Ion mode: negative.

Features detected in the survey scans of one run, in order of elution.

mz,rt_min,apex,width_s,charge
650.840,0.71,5.6e1,3,-
102.988,0.71,3.9e1,4,-
792.776,0.71,3.1e1,3,-
118.967,0.71,2.8e1,4,-
245.967,0.71,2.6e1,3,-
458.869,0.71,2.3e1,3,-
1024.721,0.71,2.0e1,3,-
276.953,0.72,5.8e1,4,-
556.871,0.72,5.3e1,3,-
1235.728,0.72,4.8e1,3,-
1203.762,0.72,4.8e1,3,1
894.774,0.72,4.4e1,2,-
664.820,0.72,4.3e1,3,-
1332.732,0.72,3.6e1,3,1
175.965,0.72,2.9e1,3,-
766.802,0.72,2.6e1,3,-
434.866,0.72,2.2e1,4,-
603.868,0.72,1.9e1,3,-
229.972,0.72,1.8e1,3,-
1102.768,0.73,6.2e1,3,1
1120.740,0.73,5.8e1,3,1
540.881,0.73,4.2e1,3,-
1250.710,0.73,3.1e1,2,-
978.795,0.74,5.0e1,3,-
406.910,0.74,4.8e1,4,-
420.891,0.74,3.7e1,4,-
152.996,0.87,2.7e1,5,-
478.141,0.90,5.2e1,3,-
506.743,0.90,3.5e1,3,-
153.998,0.90,2.4e1,3,-
176.935,0.90,2.3e1,4,-
601.121,0.91,1.6e1,3,-
135.031,0.91,4.1e1,3,-
394.950,0.91,3.5e1,3,-
360.723,0.92,5.3e1,3,-
362.713,0.92,4.2e1,3,-
572.986,0.92,1.9e1,3,-
549.056,0.93,4.6e1,4,-
491.994,0.95,4.8e1,3,-
323.024,0.96,5.8e1,8,-
